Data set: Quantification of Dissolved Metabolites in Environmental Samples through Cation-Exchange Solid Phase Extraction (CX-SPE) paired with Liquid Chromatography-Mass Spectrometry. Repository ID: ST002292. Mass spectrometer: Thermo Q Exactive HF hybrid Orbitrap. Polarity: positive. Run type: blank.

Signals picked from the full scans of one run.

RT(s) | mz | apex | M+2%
210 | 148.097 | 1.9e4 | -
210 | 73.085 | 1.8e4 | -
210 | 314.017 | 1.7e4 | -
210 | 89.080 | 1.6e4 | -
211 | 141.102 | 2.1e4 | -
211 | 135.066 | 1.7e4 | -
211 | 212.164 | 1.6e4 | -
212 | 255.112 | 3.7e4 | -
212 | 227.183 | 2.0e4 | -
212 | 422.202 | 1.9e4 | -
212 | 182.118 | 1.3e4 | -
213 | 105.045 | 1.2e5 | -
213 | 130.005 | 2.2e4 | -
213 | 113.060 | 1.9e4 | -
214 | 461.139 | 2.1e4 | -
214 | 200.128 | 1.8e4 | -
215 | 157.170 | 5.2e4 | -
215 | 288.144 | 2.4e4 | -
215 | 82.053 | 1.9e4 | -
215 | 252.939 | 1.8e4 | -
215 | 179.064 | 1.8e4 | -
215 | 167.118 | 1.6e4 | -
215 | 173.071 | 1.6e4 | -
216 | 120.056 | 5.6e4 | -
216 | 137.082 | 2.9e4 | -
216 | 114.066 | 2.7e4 | -
216 | 101.108 | 2.6e4 | -
216 | 370.186 | 1.8e4 | -
216 | 228.215 | 1.7e4 | -
216 | 216.066 | 1.6e4 | -
217 | 125.079 | 5.2e4 | -
217 | 100.087 | 2.3e4 | -
217 | 115.050 | 2.2e4 | -
217 | 96.058 | 2.1e4 | -
217 | 289.176 | 2.1e4 | -
217 | 82.049 | 2.0e4 | -
217 | 279.159 | 2.0e4 | -
217 | 344.228 | 1.7e4 | -
218 | 479.118 | 1.1e5 | -
218 | 126.077 | 3.2e4 | -
218 | 436.342 | 2.5e4 | -
218 | 340.122 | 2.2e4 | -
218 | 170.078 | 2.2e4 | -
218 | 195.113 | 1.9e4 | -
219 | 97.084 | 3.3e4 | -
219 | 220.169 | 2.6e4 | -
220 | 292.035 | 1.0e5 | -
220 | 200.070 | 5.7e4 | -
220 | 369.101 | 2.4e4 | -
220 | 352.047 | 2.0e4 | -
221 | 164.107 | 2.3e4 | -
221 | 227.544 | 2.0e4 | -
221 | 149.060 | 1.9e4 | -
221 | 299.160 | 1.8e4 | -
222 | 474.144 | 3.0e4 | -
222 | 216.095 | 1.9e4 | -
222 | 275.103 | 1.9e4 | -
222 | 251.223 | 1.8e4 | -
222 | 240.142 | 1.8e4 | -
222 | 82.053 | 1.7e4 | -
222 | 130.061 | 1.7e4 | -
222 | 179.064 | 1.6e4 | -
223 | 154.080 | 1.2e5 | -
223 | 256.263 | 2.0e4 | -
223 | 246.133 | 1.9e4 | -
223 | 140.959 | 1.9e4 | -
223 | 345.180 | 1.8e4 | -
223 | 536.164 | 1.7e4 | -
224 | 137.071 | 2.9e4 | -
224 | 108.056 | 1.9e4 | -
224 | 135.066 | 1.6e4 | -
224 | 94.053 | 1.5e4 | -
224 | 717.126 | 1.5e4 | -
225 | 173.100 | 4.9e4 | -
225 | 314.017 | 1.9e4 | -
225 | 174.106 | 1.7e4 | -
225 | 215.088 | 1.3e4 | -
226 | 281.149 | 1.9e4 | -
226 | 158.118 | 1.9e4 | -
226 | 163.086 | 1.7e4 | -
226 | 202.108 | 1.7e4 | -
227 | 78.956 | 2.5e4 | -
227 | 189.019 | 1.8e4 | -
227 | 61.068 | 1.6e4 | -
228 | 82.945 | 2.5e4 | -
228 | 212.164 | 1.7e4 | -
228 | 304.175 | 1.3e4 | -
229 | 314.179 | 2.0e4 | -
229 | 126.055 | 1.7e4 | -
229 | 88.022 | 1.7e4 | -
229 | 141.113 | 1.7e4 | -
229 | 506.205 | 1.7e4 | -
229 | 150.091 | 1.7e4 | -
229 | 316.175 | 1.4e4 | -
230 | 406.203 | 2.4e4 | -
230 | 105.034 | 1.3e4 | -
231 | 178.986 | 1.6e4 | -
232 | 84.045 | 3.0e4 | -
232 | 400.887 | 1.9e4 | -
232 | 135.102 | 1.7e4 | -
233 | 99.068 | 3.5e4 | -
233 | 244.264 | 2.8e4 | -
233 | 82.066 | 2.7e4 | -
233 | 227.540 | 2.0e4 | -
233 | 127.061 | 1.8e4 | -
234 | 132.102 | 6.5e4 | -
234 | 102.055 | 3.9e4 | -
234 | 180.113 | 2.2e4 | -
234 | 524.215 | 1.6e4 | -
234 | 352.047 | 1.3e4 | -
234 | 101.108 | 2.2e4 | -
234 | 152.107 | 1.7e4 | -
235 | 366.051 | 2.8e4 | -
235 | 240.142 | 1.9e4 | -
235 | 434.039 | 1.8e4 | -
235 | 228.215 | 1.6e4 | -
235 | 154.050 | 1.4e4 | -
236 | 424.103 | 4.2e4 | -
236 | 145.097 | 4.1e4 | -
236 | 128.071 | 3.7e4 | -
236 | 169.097 | 3.4e4 | -
236 | 209.128 | 2.4e4 | -
236 | 195.113 | 2.0e4 | -
236 | 226.210 | 1.9e4 | -
236 | 111.044 | 1.8e4 | -
236 | 144.081 | 1.8e4 | -
236 | 259.165 | 1.3e4 | -
237 | 213.094 | 1.1e5 | -
237 | 230.248 | 9.7e4 | -
237 | 315.300 | 5.0e4 | -
237 | 412.992 | 2.3e4 | -
237 | 613.244 | 2.1e4 | -
237 | 281.149 | 2.0e4 | -
237 | 242.284 | 2.0e4 | -
237 | 165.138 | 1.9e4 | -
237 | 89.060 | 1.9e4 | -
237 | 370.186 | 1.5e4 | -
238 | 61.048 | 2.8e4 | -
238 | 663.453 | 2.5e4 | -
238 | 398.264 | 2.4e4 | -
238 | 226.107 | 2.3e4 | -
238 | 358.162 | 2.2e4 | -
238 | 227.536 | 2.1e4 | -
238 | 216.124 | 2.1e4 | -
238 | 164.136 | 1.8e4 | -
238 | 352.321 | 1.8e4 | -
238 | 443.031 | 1.6e4 | -
238 | 410.183 | 1.6e4 | -
238 | 198.112 | 1.5e4 | -
238 | 124.112 | 1.4e4 | -
238 | 181.108 | 1.3e4 | -
239 | 191.129 | 1.6e4 | -
240 | 369.101 | 1.9e4 | -
240 | 82.049 | 1.6e4 | -
241 | 258.170 | 3.8e4 | -
241 | 212.164 | 1.8e4 | -
241 | 382.201 | 1.8e4 | -
241 | 406.222 | 1.7e4 | -
241 | 258.243 | 1.7e4 | -
242 | 227.211 | 1.0e5 | -
242 | 161.005 | 3.4e4 | -
242 | 349.993 | 1.7e4 | -
242 | 401.207 | 1.6e4 | -
242 | 127.050 | 1.6e4 | -
242 | 131.081 | 1.5e4 | -
243 | 308.196 | 2.1e4 | -
243 | 397.398 | 2.0e4 | -
243 | 289.248 | 2.0e4 | -
243 | 230.118 | 1.9e4 | -
243 | 152.070 | 1.8e4 | -
245 | 257.151 | 9.4e4 | -
245 | 121.029 | 2.5e4 | -
245 | 250.941 | 2.0e4 | -
245 | 164.038 | 2.0e4 | -
245 | 289.176 | 1.6e4 | -
246 | 140.107 | 2.6e4 | -
246 | 159.999 | 2.1e4 | -
246 | 406.056 | 2.0e4 | -
246 | 536.165 | 1.8e4 | -
246 | 297.192 | 1.7e4 | -
246 | 210.185 | 1.7e4 | -
247 | 141.113 | 1.8e4 | -
247 | 354.336 | 1.7e4 | -
247 | 695.144 | 1.6e4 | -
247 | 331.186 | 1.6e4 | -
248 | 120.056 | 4.9e4 | -
248 | 144.081 | 2.8e4 | -
248 | 391.189 | 2.4e4 | -
248 | 86.097 | 2.1e4 | -
248 | 177.113 | 2.1e4 | -
248 | 384.978 | 2.1e4 | -
248 | 135.066 | 2.0e4 | -
248 | 234.185 | 1.9e4 | -
248 | 108.056 | 1.9e4 | -
249 | 96.056 | 7.5e4 | -
249 | 590.063 | 4.2e4 | -
249 | 218.211 | 2.3e4 | -
249 | 416.214 | 2.3e4 | -
249 | 434.038 | 2.3e4 | -
249 | 70.041 | 2.3e4 | -
